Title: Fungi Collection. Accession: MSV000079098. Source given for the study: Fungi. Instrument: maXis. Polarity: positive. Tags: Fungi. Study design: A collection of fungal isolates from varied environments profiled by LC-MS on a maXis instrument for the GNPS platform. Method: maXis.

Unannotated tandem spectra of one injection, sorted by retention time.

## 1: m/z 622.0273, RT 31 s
STRONG (>25%): 622.035. WEAK (<25%): 125.991,186.960,204.977,227.930,247.936,289.935,290.922,291.913,292.903,351.959,353.960,354.932,393.968,394.969,395.970,413.977,414.953,415.956,455.962,455.980,475.993,477.975,477.988,493.993,539.985,540.976,558.015.

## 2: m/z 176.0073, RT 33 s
STRONG (>25%): 97.994,107.000,116.005,137.001,146.007. WEAK (<25%): 89.980,90.985,98.987,99.986,101.005,106.972,107.997,108.995,109.992,117.003,125.010,138.000,138.996,147.004.

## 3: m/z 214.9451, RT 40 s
STRONG (>25%): 106.999,116.006,137.001,146.007,176.009. WEAK (<25%): 90.980,97.995,98.995,99.988,107.995,117.003,118.001,125.013,126.006,129.991,136.928,137.998,138.067,138.993,140.003,147.005,148.005,177.008,178.002.

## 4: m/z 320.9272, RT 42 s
STRONG (>25%): 162.973,180.983,240.987. WEAK (<25%): 153.953,163.982,164.951,164.968,166.970,181.988,241.983,242.978,244.964,261.028,262.004.

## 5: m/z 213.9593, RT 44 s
STRONG (>25%): 97.993,106.998,116.006,137.000,146.006,176.009. WEAK (<25%): 90.985,98.991,99.979,99.993,107.994,108.992,117.001,125.008,137.999,145.973,147.005,151.999,177.006.

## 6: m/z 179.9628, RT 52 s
STRONG (>25%): 101.004,140.010. WEAK (<25%): 57.039,99.989,103.003,108.987,110.010,118.000,118.017,119.010,122.984,124.965,124.991,132.991,138.964,139.000,140.987,141.010,148.003,162.969.

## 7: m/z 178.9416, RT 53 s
STRONG (>25%): 101.004,140.010. WEAK (<25%): 92.992,97.992,98.993,99.986,102.004,106.999,107.995,108.996,110.009,116.003,117.002,118.005,126.012,133.002,136.997,137.995,138.999,141.009,146.006,147.006,147.993,149.005,159.008,162.972.

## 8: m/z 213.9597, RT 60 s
STRONG (>25%): 97.995,107.000,116.006,137.000,146.007,176.007. WEAK (<25%): 89.977,98.989,107.994,109.000,117.004,125.012,136.878,138.001,139.000,147.007,147.994,155.010,177.007.

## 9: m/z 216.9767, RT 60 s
STRONG (>25%): 97.995,106.999,116.005,137.001,137.997,146.007,147.006. WEAK (<25%): 98.990,99.987,107.996,108.996,117.003,118.002,125.012,126.005,137.038,138.997,140.010,140.996,147.999,149.001,155.014,176.008,177.008,177.993,214.982.

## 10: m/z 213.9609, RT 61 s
STRONG (>25%): 97.994,107.000,116.005,136.999,146.006,176.007. WEAK (<25%): 89.979,99.986,102.953,107.995,108.993,117.004,118.002,125.010,126.003,137.995,145.946,147.002,177.008.

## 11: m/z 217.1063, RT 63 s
STRONG (>25%): 97.993,106.999,116.005,137.001,146.006,147.004,176.008. WEAK (<25%): 90.984,98.993,99.991,107.996,108.992,109.999,110.990,117.001,117.997,125.009,125.969,137.997,138.998,140.013,148.005,148.994,155.931,158.997,177.001,177.996,200.993.

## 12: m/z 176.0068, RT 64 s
STRONG (>25%): 97.994,106.999,116.006,137.000,146.007. WEAK (<25%): 90.986,98.992,99.987,101.002,102.941,107.998,108.991,109.998,117.001,119.919,125.008,134.979,137.038,137.997,138.991,140.997,147.008,148.001,160.076.

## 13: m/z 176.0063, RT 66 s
STRONG (>25%): 97.995,106.999,116.005,136.999,146.007. WEAK (<25%): 91.983,98.992,99.985,101.003,107.997,108.995,109.989,116.967,117.000,118.001,119.998,125.009,129.982,136.943,137.058,137.998,138.030,138.945,138.995,140.014,147.005,148.004,156.948.

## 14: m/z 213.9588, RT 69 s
STRONG (>25%): 106.999,116.004,137.000,146.007,147.004,176.010. WEAK (<25%): 90.981,97.996,107.986,108.004,116.995,118.000,125.011,137.999,138.994,146.055,148.007,155.015,177.008.

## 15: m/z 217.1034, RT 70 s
STRONG (>25%): 107.000,116.005,137.000,146.006. WEAK (<25%): 90.985,97.996,98.988,99.992,107.995,108.996,109.990,110.013,117.003,118.004,120.984,125.005,137.997,138.997,140.008,140.999,147.005,148.001,159.010,176.006,177.007.

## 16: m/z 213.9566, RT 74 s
STRONG (>25%): 107.000,116.005,137.001,146.007,176.008. WEAK (<25%): 90.985,97.997,98.995,99.985,107.996,108.999,116.995,125.011,126.014,137.073,137.999,147.002,147.999,177.003.

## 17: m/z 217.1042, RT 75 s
STRONG (>25%): 97.995,107.000,116.004,137.001,146.006,147.006. WEAK (<25%): 89.980,90.982,98.989,99.990,107.864,107.997,108.997,117.004,118.001,122.985,125.010,137.998,138.996,140.010,140.993,148.002,159.001,176.008,177.003,186.975,198.957,217.102.

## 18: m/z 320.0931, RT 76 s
STRONG (>25%): 162.972,180.982,240.984. WEAK (<25%): 134.979,163.987,164.968,166.967,181.987,192.965,198.992,241.969,241.995,243.981,244.976,258.993,260.065,320.098.

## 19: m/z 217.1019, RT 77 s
STRONG (>25%): 106.999,116.005,137.000,137.997,146.006,176.007. WEAK (<25%): 90.972,97.993,98.998,99.993,100.989,107.998,108.999,110.010,116.968,117.003,125.004,126.011,136.873,136.969,138.992,140.010,140.991,147.006,147.992,148.010,177.000,217.103.

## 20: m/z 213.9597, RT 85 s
STRONG (>25%): 97.994,116.005,137.000,146.005,176.005. WEAK (<25%): 89.979,90.984,98.017,98.990,99.982,106.998,107.998,109.000,117.003,125.013,129.985,136.937,138.001,138.998,145.975,147.005,148.003,177.004,195.974.

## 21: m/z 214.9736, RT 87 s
STRONG (>25%): 106.999,116.006,137.001,146.007,176.008. WEAK (<25%): 89.977,97.995,99.990,107.995,108.993,117.002,118.001,125.012,136.950,137.062,138.000,139.001,140.013,146.188,147.004,148.002,177.009,178.004.

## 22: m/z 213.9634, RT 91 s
STRONG (>25%): 106.999,116.005,137.001,146.006. WEAK (<25%): 97.996,98.984,108.000,108.993,109.988,116.999,125.006,138.000,147.003,176.008,177.001.

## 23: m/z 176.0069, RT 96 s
STRONG (>25%): 97.995,107.000,116.004,137.000,146.007. WEAK (<25%): 90.986,98.994,99.984,101.000,102.946,104.927,107.997,108.995,109.035,117.005,118.002,125.011,134.966,136.952,138.000,138.991,140.004,140.960,142.970,147.004,148.001,155.016,156.968.

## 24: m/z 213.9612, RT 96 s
STRONG (>25%): 106.999,116.002,137.000,146.006,176.007. WEAK (<25%): 97.994,98.993,99.992,107.992,117.001,125.011,137.998,139.060,147.004,177.006.

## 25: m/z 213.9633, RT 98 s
STRONG (>25%): 106.997,116.005,136.999,146.006,176.007. WEAK (<25%): 90.976,97.993,98.986,107.998,116.052,117.006,118.947,125.008,137.999,147.004,176.992,177.014.

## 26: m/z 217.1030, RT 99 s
STRONG (>25%): 106.999,116.004,137.002,146.007. WEAK (<25%): 89.975,97.995,98.993,99.990,107.997,108.994,116.991,118.000,125.016,126.007,137.995,138.994,140.007,141.001,147.001,147.996,149.996,155.016,159.009,176.008,177.003,177.999,201.002,217.101.

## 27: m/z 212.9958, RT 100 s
STRONG (>25%): 116.004,137.000,146.006. WEAK (<25%): 97.995,105.975,106.999,125.019,137.984,138.003,147.000,155.012,176.012.

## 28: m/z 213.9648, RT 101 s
STRONG (>25%): 107.000,116.004,137.000,146.007. WEAK (<25%): 97.995,98.993,99.983,107.998,108.992,125.003,126.013,138.002,147.007,169.004,176.006,176.057,177.002.

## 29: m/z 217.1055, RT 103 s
STRONG (>25%): 97.995,106.999,116.005,137.001,146.007. WEAK (<25%): 90.982,98.992,107.996,108.989,110.012,110.994,117.004,117.990,122.987,125.005,137.996,139.001,139.924,140.014,140.996,147.006,148.001,159.006,176.011,177.003.

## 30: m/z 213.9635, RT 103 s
STRONG (>25%): 107.000,116.005,137.001,146.007,147.002,176.006. WEAK (<25%): 89.979,90.990,97.993,99.995,108.000,108.988,108.994,117.006,125.008,136.952,137.997,147.994,177.005,197.057.
